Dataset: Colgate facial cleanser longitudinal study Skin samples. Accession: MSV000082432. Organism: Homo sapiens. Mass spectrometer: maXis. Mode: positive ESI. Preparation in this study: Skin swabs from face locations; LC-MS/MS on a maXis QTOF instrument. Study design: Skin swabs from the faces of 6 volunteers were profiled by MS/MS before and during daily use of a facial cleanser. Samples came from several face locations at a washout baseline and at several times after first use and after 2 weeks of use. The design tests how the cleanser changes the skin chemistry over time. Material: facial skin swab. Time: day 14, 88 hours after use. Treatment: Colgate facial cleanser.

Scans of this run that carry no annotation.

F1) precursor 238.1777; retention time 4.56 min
| m/z | rel. int. |
|---|---|
| 105.0783 | 5 |
| 123.1182 | 21 |
| 137.1263 | 26 |
| 178.1235 | 38 |
| 180.9207 | 25 |
| 238.1801 | 100 |

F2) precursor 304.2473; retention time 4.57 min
| m/z | rel. int. |
|---|---|
| 87.0448 | 10 |
| 88.0487 | 15 |
| 107.0690 | 13 |
| 148.9834 | 6 |
| 209.1126 | 10 |
| 247.0936 | 10 |
| 256.2230 | 11 |
| 263.1839 | 13 |
| 274.1454 | 9 |
| 304.2477 | 100 |

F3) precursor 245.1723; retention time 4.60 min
| m/z | rel. int. |
|---|---|
| 95.0817 | 100 |
| 99.0401 | 79 |
| 163.1453 | 98 |
| 171.1045 | 38 |
| 172.1200 | 59 |
| 173.1349 | 62 |
| 181.1623 | 87 |
| 206.1181 | 77 |

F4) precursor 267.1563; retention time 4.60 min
| m/z | rel. int. |
|---|---|
| 140.1499 | 9 |
| 185.1518 | 18 |
| 196.0932 | 18 |
| 209.1146 | 12 |
| 210.1205 | 10 |
| 213.1218 | 9 |
| 236.1485 | 13 |
| 237.2184 | 13 |
| 249.1066 | 9 |
| 267.1555 | 100 |

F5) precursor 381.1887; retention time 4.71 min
| m/z | rel. int. |
|---|---|
| 99.0823 | 8 |
| 161.1265 | 9 |
| 183.0992 | 2 |
| 193.1184 | 12 |
| 238.1786 | 14 |
| 245.1881 | 3 |
| 261.1435 | 36 |
| 271.1486 | 9 |
| 275.0856 | 7 |
| 319.1652 | 9 |
| 321.1631 | 10 |
| 321.6801 | 11 |
| 322.0936 | 6 |
| 362.2332 | 7 |
| 363.1582 | 11 |
| 379.2433 | 11 |
| 381.1919 | 100 |

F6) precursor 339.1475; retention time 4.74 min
| m/z | rel. int. |
|---|---|
| 85.1020 | 11 |
| 99.0059 | 15 |
| 101.0205 | 7 |
| 158.0896 | 6 |
| 180.9821 | 28 |
| 198.9938 | 100 |
| 203.1501 | 6 |
| 209.1535 | 9 |
| 235.1275 | 10 |
| 239.0835 | 8 |
| 275.1560 | 6 |
| 278.1823 | 12 |
| 297.1060 | 7 |
| 302.1397 | 6 |
| 302.1891 | 6 |
| 309.2084 | 6 |
| 321.2509 | 10 |
| 337.1237 | 7 |

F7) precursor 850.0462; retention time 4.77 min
| m/z | rel. int. |
|---|---|
| 563.9769 | 6 |
| 655.9732 | 5 |
| 675.9766 | 9 |
| 807.9998 | 100 |
| 809.0038 | 13 |
| 850.0526 | 32 |

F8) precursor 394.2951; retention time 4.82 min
| m/z | rel. int. |
|---|---|
| 110.0917 | 5 |
| 171.1232 | 6 |
| 184.0753 | 5 |
| 239.1410 | 4 |
| 251.0530 | 8 |
| 281.1647 | 5 |
| 294.1361 | 4 |
| 303.1072 | 6 |
| 333.1442 | 12 |
| 343.3693 | 2 |
| 351.1100 | 3 |
| 353.1496 | 5 |
| 362.6688 | 8 |
| 370.1723 | 4 |
| 372.1570 | 3 |
| 378.1710 | 5 |
| 387.1382 | 7 |
| 394.2962 | 100 |

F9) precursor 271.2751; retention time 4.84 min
| m/z | rel. int. |
|---|---|
| 169.1122 | 13 |
| 191.1763 | 10 |
| 202.1087 | 16 |
| 223.2002 | 9 |
| 229.2168 | 15 |
| 237.0811 | 15 |
| 240.2326 | 92 |
| 241.2345 | 11 |
| 243.1209 | 12 |
| 252.1865 | 16 |
| 253.1673 | 11 |
| 255.2573 | 10 |
| 271.2768 | 100 |

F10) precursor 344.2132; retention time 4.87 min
| m/z | rel. int. |
|---|---|
| 240.2316 | 100 |
| 241.2342 | 10 |
| 254.2445 | 7 |
| 344.2132 | 28 |

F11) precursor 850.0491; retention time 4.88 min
| m/z | rel. int. |
|---|---|
| 451.9526 | 4 |
| 471.9583 | 5 |
| 543.9645 | 6 |
| 563.9642 | 5 |
| 675.9761 | 14 |
| 677.0002 | 4 |
| 807.9986 | 100 |
| 809.0051 | 19 |
| 850.0485 | 31 |

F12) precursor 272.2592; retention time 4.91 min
| m/z | rel. int. |
|---|---|
| 83.0887 | 8 |
| 104.0727 | 10 |
| 227.1192 | 8 |
| 228.2328 | 6 |
| 236.1823 | 7 |
| 240.2377 | 12 |
| 254.1484 | 8 |
| 255.2353 | 6 |
| 272.2607 | 100 |

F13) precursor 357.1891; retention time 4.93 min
| m/z | rel. int. |
|---|---|
| 146.1063 | 4 |
| 196.1771 | 4 |
| 205.0597 | 4 |
| 224.1698 | 4 |
| 239.0807 | 4 |
| 254.2471 | 50 |
| 255.2393 | 5 |
| 255.2545 | 5 |
| 256.7719 | 2 |
| 263.1249 | 3 |
| 263.2310 | 2 |
| 269.1690 | 4 |
| 319.2693 | 3 |
| 337.2556 | 3 |
| 341.2339 | 5 |
| 352.1776 | 3 |
| 355.2504 | 4 |
| 357.1884 | 100 |

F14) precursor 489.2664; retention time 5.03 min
| m/z | rel. int. |
|---|---|
| 119.0868 | 4 |
| 163.0978 | 4 |
| 207.0265 | 4 |
| 212.1120 | 3 |
| 231.1702 | 3 |
| 263.1626 | 3 |
| 285.1136 | 4 |
| 319.1406 | 4 |
| 321.1541 | 5 |
| 363.0472 | 4 |
| 363.1590 | 4 |
| 427.3071 | 4 |
| 431.2672 | 9 |
| 432.2765 | 4 |
| 471.3268 | 3 |
| 487.1294 | 3 |
| 487.3036 | 13 |
| 489.2632 | 100 |

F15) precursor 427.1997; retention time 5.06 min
| m/z | rel. int. |
|---|---|
| 89.0593 | 9 |
| 99.0129 | 5 |
| 107.0717 | 20 |
| 143.0340 | 23 |
| 145.0526 | 22 |
| 206.9950 | 7 |
| 225.0074 | 100 |
| 226.0112 | 5 |
| 227.0030 | 18 |
| 247.2279 | 5 |
| 248.2327 | 4 |
| 269.0318 | 7 |
| 287.0464 | 38 |
| 288.0526 | 10 |
| 347.1181 | 5 |
| 365.1355 | 4 |
| 427.1942 | 9 |

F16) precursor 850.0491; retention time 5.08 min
| m/z | rel. int. |
|---|---|
| 543.9543 | 5 |
| 563.9894 | 5 |
| 675.9819 | 12 |
| 807.9991 | 100 |
| 809.0074 | 20 |
| 850.0443 | 30 |

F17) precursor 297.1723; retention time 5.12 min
| m/z | rel. int. |
|---|---|
| 85.1028 | 100 |
| 91.0565 | 28 |
| 95.0491 | 16 |
| 99.1141 | 32 |
| 105.0662 | 12 |
| 114.1378 | 17 |
| 121.1070 | 18 |
| 123.1231 | 9 |
| 127.1157 | 20 |
| 143.0030 | 20 |
| 144.0020 | 21 |
| 159.0103 | 21 |
| 182.1232 | 27 |
| 199.1703 | 20 |
| 249.0773 | 10 |
| 259.2032 | 18 |
| 277.2188 | 16 |
| 278.1656 | 15 |

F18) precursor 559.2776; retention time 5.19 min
| m/z | rel. int. |
|---|---|
| 89.0608 | 16 |
| 133.0863 | 16 |
| 143.0342 | 44 |
| 145.0511 | 48 |
| 185.1886 | 19 |
| 195.1220 | 24 |
| 225.0064 | 100 |
| 229.2158 | 70 |
| 239.1494 | 54 |
| 269.0315 | 25 |
| 273.2435 | 38 |
| 313.0587 | 47 |
| 335.2729 | 26 |
| 357.0854 | 46 |
| 379.3049 | 89 |
| 380.3122 | 29 |
| 419.1184 | 51 |
| 559.2850 | 64 |

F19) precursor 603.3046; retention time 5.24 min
| m/z | rel. int. |
|---|---|
| 117.0930 | 15 |
| 189.1109 | 17 |
| 225.0097 | 100 |
| 227.1263 | 23 |
| 229.2144 | 15 |
| 230.2160 | 16 |
| 268.2659 | 18 |
| 273.2405 | 21 |
| 357.0874 | 22 |
| 379.2977 | 19 |
| 415.2352 | 57 |
| 423.3327 | 37 |
| 424.3295 | 14 |
| 463.1461 | 40 |
| 567.3149 | 23 |
| 568.3168 | 12 |
| 585.3272 | 12 |
| 603.2979 | 35 |

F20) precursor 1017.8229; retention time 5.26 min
| m/z | rel. int. |
|---|---|
| 268.2632 | 100 |
| 269.2662 | 15 |
| 371.3266 | 37 |
| 372.3274 | 9 |
| 741.6493 | 24 |
| 742.6510 | 17 |

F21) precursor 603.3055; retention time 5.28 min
| m/z | rel. int. |
|---|---|
| 133.0987 | 19 |
| 141.1670 | 30 |
| 143.0350 | 36 |
| 151.0983 | 18 |
| 177.1093 | 25 |
| 225.0067 | 100 |
| 227.1318 | 18 |
| 229.2169 | 20 |
| 230.2173 | 19 |
| 273.2388 | 18 |
| 274.2419 | 20 |
| 313.0724 | 29 |
| 357.0800 | 47 |
| 379.3051 | 19 |
| 423.3370 | 36 |
| 463.1479 | 37 |
| 464.1470 | 26 |
| 603.3021 | 23 |

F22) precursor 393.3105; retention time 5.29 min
| m/z | rel. int. |
|---|---|
| 100.0795 | 22 |
| 113.0744 | 18 |
| 149.0240 | 21 |
| 153.1272 | 21 |
| 165.0870 | 15 |
| 183.1387 | 15 |
| 199.1699 | 17 |
| 213.1342 | 14 |
| 239.1225 | 27 |
| 240.1569 | 14 |
| 254.1539 | 14 |
| 289.1927 | 18 |
| 290.2489 | 20 |
| 300.0689 | 11 |
| 302.6953 | 17 |
| 335.2986 | 25 |
| 357.2094 | 11 |
| 393.3149 | 100 |

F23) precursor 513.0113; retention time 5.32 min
| m/z | rel. int. |
|---|---|
| 98.9864 | 6 |
| 109.0046 | 4 |
| 188.9695 | 4 |
| 206.9818 | 100 |
| 282.9899 | 27 |
| 284.9858 | 6 |
| 358.9980 | 18 |
| 360.9978 | 15 |
| 435.0059 | 23 |
| 436.0085 | 6 |
| 437.0037 | 25 |
| 439.0021 | 6 |
| 511.0159 | 15 |
| 513.0109 | 23 |

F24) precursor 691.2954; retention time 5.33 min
| m/z | rel. int. |
|---|---|
| 143.0314 | 16 |
| 179.0040 | 17 |
| 185.1943 | 14 |
| 206.9892 | 13 |
| 222.1426 | 13 |
| 225.0072 | 100 |
| 229.2203 | 37 |
| 273.2407 | 22 |
| 313.0611 | 16 |
| 357.0861 | 46 |
| 361.2979 | 15 |
| 371.2126 | 23 |
| 445.1410 | 17 |
| 511.3872 | 31 |
| 512.3797 | 13 |
| 551.1962 | 31 |
| 647.2996 | 33 |
| 691.2956 | 46 |

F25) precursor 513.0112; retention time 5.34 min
| m/z | rel. int. |
|---|---|
| 98.9847 | 6 |
| 206.9826 | 100 |
| 282.9907 | 29 |
| 284.9862 | 7 |
| 358.9986 | 24 |
| 360.9950 | 15 |
| 435.0067 | 25 |
| 437.0035 | 30 |
| 439.0012 | 7 |
| 511.0143 | 17 |
| 513.0107 | 26 |

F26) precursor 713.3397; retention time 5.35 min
| m/z | rel. int. |
|---|---|
| 515.3499 | 4 |
| 533.3664 | 65 |
| 534.3693 | 20 |
| 588.3848 | 4 |
| 615.3721 | 78 |
| 616.3713 | 18 |
| 617.3735 | 9 |
| 633.3803 | 16 |
| 634.3852 | 6 |
| 713.3373 | 100 |

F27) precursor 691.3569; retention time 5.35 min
| m/z | rel. int. |
|---|---|
| 133.0871 | 18 |
| 143.0325 | 21 |
| 145.0506 | 48 |
| 177.1129 | 18 |
| 185.1903 | 27 |
| 195.1230 | 19 |
| 225.0062 | 100 |
| 229.2152 | 29 |
| 244.2281 | 25 |
| 251.0222 | 19 |
| 273.2461 | 16 |
| 286.2801 | 14 |
| 313.0534 | 30 |
| 357.0887 | 29 |
| 367.1857 | 22 |
| 511.3774 | 28 |
| 551.2012 | 41 |
| 691.3557 | 81 |

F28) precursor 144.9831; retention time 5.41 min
| m/z | rel. int. |
|---|---|
| 86.0591 | 11 |
| 121.9666 | 100 |
| 122.9699 | 13 |
| 131.9615 | 9 |
| 144.9800 | 75 |

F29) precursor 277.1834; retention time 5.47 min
| m/z | rel. int. |
|---|---|
| 81.0695 | 35 |
| 85.0993 | 23 |
| 95.0845 | 44 |
| 97.1029 | 35 |
| 123.1190 | 25 |
| 125.1309 | 27 |
| 136.0849 | 21 |
| 137.1351 | 32 |
| 179.0164 | 14 |
| 183.1118 | 21 |
| 207.1070 | 20 |
| 225.1138 | 30 |
| 226.1146 | 20 |
| 239.1359 | 46 |
| 240.1442 | 39 |
| 253.1484 | 49 |
| 259.2101 | 24 |
| 277.1856 | 100 |

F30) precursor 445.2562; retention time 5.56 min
| m/z | rel. int. |
|---|---|
| 89.0539 | 5 |
| 133.0868 | 8 |
| 151.0965 | 12 |
| 195.1219 | 6 |
| 305.2684 | 100 |
| 306.2747 | 22 |
| 349.2950 | 16 |
| 350.3000 | 5 |
| 385.2226 | 6 |

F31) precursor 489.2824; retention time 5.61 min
| m/z | rel. int. |
|---|---|
| 133.0879 | 5 |
| 147.0968 | 4 |
| 180.9971 | 5 |
| 192.0990 | 4 |
| 195.1195 | 15 |
| 243.2373 | 4 |
| 245.0709 | 4 |
| 245.1348 | 7 |
| 261.1945 | 4 |
| 349.2943 | 100 |
| 350.2995 | 21 |
| 351.2970 | 10 |
| 393.3167 | 4 |
| 410.3463 | 4 |
| 429.2615 | 5 |
| 487.3878 | 5 |

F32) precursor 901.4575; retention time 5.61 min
| m/z | rel. int. |
|---|---|
| 371.2762 | 100 |
| 372.2808 | 30 |
| 473.2162 | 19 |
| 474.2130 | 8 |
| 821.5038 | 21 |
| 822.5040 | 8 |

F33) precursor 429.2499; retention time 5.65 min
| m/z | rel. int. |
|---|---|
| 133.0824 | 7 |
| 195.1219 | 17 |
| 199.1701 | 11 |
| 200.1720 | 6 |
| 229.9397 | 7 |
| 243.2375 | 5 |
| 275.1069 | 11 |
| 349.2939 | 88 |
| 350.2956 | 21 |
| 429.2459 | 100 |

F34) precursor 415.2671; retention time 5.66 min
| m/z | rel. int. |
|---|---|
| 89.0566 | 2 |
| 131.0713 | 2 |
| 139.0485 | 2 |
| 148.0553 | 3 |
| 155.1468 | 4 |
| 160.0956 | 1 |
| 172.9413 | 2 |
| 177.1149 | 4 |
| 195.1263 | 2 |
| 199.1696 | 22 |
| 245.0125 | 2 |
| 277.1757 | 2 |
| 282.1342 | 2 |
| 353.2222 | 2 |
| 358.1816 | 2 |
| 406.2057 | 2 |
| 412.1902 | 2 |
| 415.2689 | 100 |

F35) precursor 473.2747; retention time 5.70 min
| m/z | rel. int. |
|---|---|
| 89.0616 | 4 |
| 133.0863 | 7 |
| 239.1486 | 13 |
| 319.1373 | 6 |
| 393.3209 | 100 |
| 394.3241 | 25 |
| 473.2715 | 78 |

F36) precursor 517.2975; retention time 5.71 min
| m/z | rel. int. |
|---|---|
| 99.1177 | 2 |
| 133.0865 | 5 |
| 175.0979 | 1 |
| 223.0349 | 2 |
| 227.1422 | 2 |
| 243.2291 | 4 |
| 247.2411 | 2 |
| 273.1797 | 2 |
| 283.1745 | 5 |
| 287.2589 | 2 |
| 363.1654 | 7 |
| 364.1606 | 3 |
| 364.1817 | 2 |
| 437.3495 | 23 |
| 438.3482 | 7 |
| 459.3008 | 6 |
| 515.1905 | 2 |
| 517.2968 | 100 |

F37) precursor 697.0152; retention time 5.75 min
| m/z | rel. int. |
|---|---|
| 206.9821 | 47 |
| 217.0035 | 100 |
| 293.0107 | 21 |
| 296.9696 | 17 |
| 314.9783 | 32 |
| 359.0040 | 5 |
| 369.0201 | 11 |
| 390.9864 | 24 |
| 445.0230 | 7 |
| 466.9964 | 16 |
| 468.9908 | 7 |
| 543.0083 | 9 |
| 545.0001 | 7 |
| 619.0065 | 16 |
| 621.0109 | 22 |
| 623.0060 | 13 |
| 695.0205 | 25 |
| 697.0155 | 40 |

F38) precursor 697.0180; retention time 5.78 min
| m/z | rel. int. |
|---|---|
| 206.9814 | 11 |
| 217.0033 | 100 |
| 293.0103 | 32 |
| 295.0082 | 7 |
| 296.9688 | 16 |
| 314.9804 | 17 |
| 369.0189 | 14 |
| 371.0191 | 7 |
| 390.9880 | 16 |
| 447.0230 | 7 |
| 466.9948 | 9 |
| 619.0082 | 11 |
| 621.0129 | 13 |
| 623.0046 | 8 |
| 693.3398 | 8 |
| 694.3497 | 14 |
| 695.0236 | 24 |
| 697.0148 | 37 |

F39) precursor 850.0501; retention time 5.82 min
| m/z | rel. int. |
|---|---|
| 258.2851 | 5 |
| 299.9273 | 8 |
| 523.9483 | 5 |
| 655.9872 | 4 |
| 656.9763 | 4 |
| 675.9839 | 13 |
| 695.9838 | 6 |
| 767.5099 | 32 |
| 768.5200 | 18 |
| 807.9992 | 100 |
| 809.0134 | 19 |
| 850.0447 | 48 |

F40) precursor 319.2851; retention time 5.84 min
| m/z | rel. int. |
|---|---|
| 85.1077 | 7 |
| 89.0616 | 47 |
| 90.0586 | 5 |
| 91.0509 | 9 |
| 91.0764 | 7 |
| 113.1278 | 5 |
| 133.0851 | 46 |
| 134.0820 | 5 |
| 149.0990 | 5 |
| 151.0975 | 100 |
| 163.0681 | 8 |
| 170.1940 | 6 |
| 213.2211 | 15 |
| 257.2501 | 9 |
| 267.1690 | 5 |
| 275.2658 | 5 |
| 281.2403 | 5 |
| 319.2875 | 80 |

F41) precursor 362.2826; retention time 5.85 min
| m/z | rel. int. |
|---|---|
| 89.0571 | 12 |
| 109.0997 | 18 |
| 133.0865 | 17 |
| 195.1213 | 16 |
| 205.0871 | 13 |
| 249.1529 | 8 |
| 252.2253 | 13 |
| 296.2710 | 8 |
| 296.3008 | 13 |
| 322.3232 | 9 |
| 326.3072 | 91 |
| 327.3140 | 24 |
| 345.1994 | 14 |
| 352.2052 | 17 |
| 362.2806 | 100 |

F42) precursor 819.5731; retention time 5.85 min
| m/z | rel. int. |
|---|---|
| 296.2957 | 100 |
| 297.2980 | 18 |
| 341.2675 | 83 |
| 342.2707 | 9 |
| 399.3598 | 70 |
| 400.3629 | 16 |
| 401.3658 | 5 |
| 421.2232 | 63 |
| 421.3459 | 12 |
| 422.2291 | 14 |
| 819.5657 | 4 |

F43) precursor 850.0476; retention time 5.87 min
| m/z | rel. int. |
|---|---|
| 245.9376 | 6 |
| 319.9348 | 7 |
| 451.9484 | 5 |
| 563.9661 | 5 |
| 655.9714 | 6 |
| 675.9821 | 12 |
| 767.5167 | 5 |
| 807.9985 | 100 |
| 809.0023 | 19 |
| 850.0493 | 47 |

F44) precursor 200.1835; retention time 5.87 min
| m/z | rel. int. |
|---|---|
| 100.9473 | 21 |
| 137.9652 | 62 |
| 159.1195 | 100 |
| 170.1546 | 71 |
| 181.8705 | 20 |

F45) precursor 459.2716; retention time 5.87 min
| m/z | rel. int. |
|---|---|
| 117.0735 | 15 |
| 133.0850 | 28 |
| 177.1147 | 16 |
| 189.1640 | 15 |
| 192.1158 | 16 |
| 231.0610 | 23 |
| 242.0582 | 14 |
| 245.1341 | 23 |
| 251.1680 | 13 |
| 253.1395 | 19 |
| 319.2820 | 90 |
| 320.2757 | 18 |
| 351.1588 | 21 |
| 359.2192 | 15 |
| 363.3119 | 100 |
| 364.3026 | 29 |
| 370.1563 | 15 |
| 457.3259 | 27 |

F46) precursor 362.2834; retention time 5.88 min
| m/z | rel. int. |
|---|---|
| 119.0897 | 17 |
| 133.0871 | 44 |
| 147.1225 | 24 |
| 175.1516 | 23 |
| 185.1539 | 16 |
| 187.1553 | 21 |
| 211.0137 | 67 |
| 213.0118 | 17 |
| 214.0187 | 21 |
| 221.1340 | 20 |
| 283.2256 | 21 |
| 290.0452 | 18 |
| 326.2984 | 86 |
| 327.3149 | 15 |
| 345.2927 | 17 |
| 345.9716 | 16 |
| 360.3002 | 15 |
| 362.2888 | 100 |

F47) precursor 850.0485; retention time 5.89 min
| m/z | rel. int. |
|---|---|
| 543.9622 | 6 |
| 675.9854 | 6 |
| 808.0024 | 100 |
| 809.0154 | 15 |
| 850.0439 | 30 |

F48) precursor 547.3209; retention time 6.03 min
| m/z | rel. int. |
|---|---|
| 89.0618 | 17 |
| 133.0846 | 41 |
| 165.1286 | 12 |
| 177.1128 | 24 |
| 221.1413 | 10 |
| 239.1517 | 21 |
| 240.1427 | 14 |
| 254.1460 | 11 |
| 283.1788 | 11 |
| 318.1964 | 10 |
| 337.1026 | 9 |
| 407.3362 | 100 |
| 408.3404 | 33 |
| 451.3755 | 14 |
| 452.3814 | 10 |
| 468.3874 | 47 |
| 487.3000 | 13 |
| 545.3638 | 10 |

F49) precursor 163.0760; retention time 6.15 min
| m/z | rel. int. |
|---|---|
| 105.0321 | 25 |
| 163.0773 | 100 |

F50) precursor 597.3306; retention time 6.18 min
| m/z | rel. int. |
|---|---|
| 134.0889 | 7 |
| 177.1153 | 6 |
| 199.1252 | 9 |
| 201.1126 | 8 |
| 222.1525 | 6 |
| 243.1551 | 6 |
| 246.1296 | 10 |
| 281.2509 | 7 |
| 367.1204 | 7 |
| 368.2285 | 6 |
| 371.2703 | 6 |
| 391.1707 | 7 |
| 512.1445 | 7 |
| 517.3661 | 100 |
| 518.3729 | 27 |
| 519.3850 | 7 |
| 519.7819 | 6 |
| 594.3584 | 9 |

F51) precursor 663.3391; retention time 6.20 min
| m/z | rel. int. |
|---|---|
| 89.0621 | 8 |
| 97.1020 | 7 |
| 107.0644 | 7 |
| 124.0808 | 9 |
| 133.0862 | 29 |
| 147.0765 | 8 |
| 177.1142 | 24 |
| 284.0453 | 7 |
| 305.2092 | 7 |
| 366.1372 | 13 |
| 387.2407 | 8 |
| 391.2165 | 16 |
| 453.1708 | 8 |
| 543.4058 | 18 |
| 581.3954 | 7 |
| 583.4415 | 100 |
| 584.4478 | 31 |
| 663.3357 | 96 |

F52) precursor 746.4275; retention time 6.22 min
| m/z | rel. int. |
|---|---|
| 377.1365 | 4 |
| 395.1592 | 7 |
| 649.4517 | 100 |
| 650.4598 | 37 |
| 651.4503 | 8 |
| 665.4201 | 6 |

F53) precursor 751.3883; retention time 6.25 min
| m/z | rel. int. |
|---|---|
| 166.0924 | 4 |
| 177.1122 | 9 |
| 221.1517 | 4 |
| 269.2291 | 4 |
| 301.1820 | 5 |
| 310.2787 | 4 |
| 313.1525 | 4 |
| 402.1337 | 5 |
| 433.3618 | 4 |
| 517.1551 | 4 |
| 552.3137 | 5 |
| 589.8297 | 4 |
| 631.4219 | 4 |
| 650.4529 | 9 |
| 671.4932 | 26 |
| 748.4802 | 4 |
| 749.4952 | 5 |
| 751.3865 | 100 |

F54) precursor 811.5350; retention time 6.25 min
| m/z | rel. int. |
|---|---|
| 113.0640 | 2 |
| 133.0857 | 3 |
| 221.1463 | 2 |
| 242.1377 | 3 |
| 265.1622 | 3 |
| 283.2782 | 2 |
| 290.1703 | 2 |
| 327.2062 | 2 |
| 583.2927 | 2 |
| 669.2316 | 2 |
| 671.4883 | 2 |
| 672.4896 | 2 |
| 732.5422 | 13 |
| 733.5416 | 4 |
| 808.5908 | 3 |
| 809.5150 | 2 |
| 809.5745 | 3 |
| 811.5381 | 100 |

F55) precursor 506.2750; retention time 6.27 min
| m/z | rel. int. |
|---|---|
| 83.0506 | 13 |
| 89.0615 | 16 |
| 133.0860 | 24 |
| 164.1565 | 12 |
| 166.0961 | 14 |
| 177.1125 | 16 |
| 209.1625 | 12 |
| 210.1261 | 15 |
| 227.2017 | 71 |
| 242.0306 | 43 |
| 283.2624 | 24 |
| 308.2942 | 100 |
| 309.2964 | 18 |
| 310.3033 | 13 |
| 467.1761 | 28 |
| 503.3603 | 50 |
| 504.3022 | 13 |
| 504.3576 | 85 |

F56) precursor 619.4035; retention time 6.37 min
| m/z | rel. int. |
|---|---|
| 119.0851 | 4 |
| 133.0868 | 7 |
| 157.0856 | 4 |
| 177.1120 | 4 |
| 191.1465 | 4 |
| 207.1750 | 4 |
| 228.2106 | 4 |
| 232.1888 | 3 |
| 269.2384 | 4 |
| 280.1158 | 3 |
| 281.2394 | 4 |
| 331.0113 | 4 |
| 413.9764 | 4 |
| 557.1655 | 3 |
| 582.0352 | 3 |
| 617.3132 | 4 |
| 617.3973 | 5 |
| 619.3989 | 100 |

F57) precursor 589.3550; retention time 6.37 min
| m/z | rel. int. |
|---|---|
| 89.0596 | 2 |
| 133.0863 | 1 |
| 199.1290 | 1 |
| 227.1479 | 1 |
| 229.2034 | 1 |
| 235.1192 | 1 |
| 247.0644 | 1 |
| 255.1004 | 1 |
| 265.1662 | 1 |
| 283.1710 | 1 |
| 291.1999 | 1 |
| 324.1976 | 1 |
| 367.1779 | 1 |
| 407.1946 | 1 |
| 531.3488 | 7 |
| 532.3458 | 4 |
| 587.3689 | 1 |
| 589.3544 | 100 |

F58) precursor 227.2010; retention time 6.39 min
| m/z | rel. int. |
|---|---|
| 102.9440 | 19 |
| 227.2001 | 100 |

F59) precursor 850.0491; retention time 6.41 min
| m/z | rel. int. |
|---|---|
| 95.0858 | 5 |
| 328.9659 | 4 |
| 563.9699 | 12 |
| 675.9846 | 26 |
| 808.0005 | 100 |
| 809.0046 | 25 |
| 847.5286 | 4 |
| 850.0428 | 42 |

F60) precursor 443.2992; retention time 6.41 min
| m/z | rel. int. |
|---|---|
| 109.1031 | 44 |
| 117.0899 | 44 |
| 134.0880 | 23 |
| 153.0941 | 23 |
| 170.1283 | 30 |
| 211.9372 | 19 |
| 281.0754 | 25 |
| 297.1771 | 28 |
| 299.1624 | 19 |
| 308.2640 | 33 |
| 381.2274 | 19 |
| 399.1473 | 36 |
| 409.1967 | 19 |
| 410.3343 | 19 |
| 417.1663 | 52 |
| 438.1815 | 27 |
| 440.3699 | 53 |
| 443.2952 | 100 |
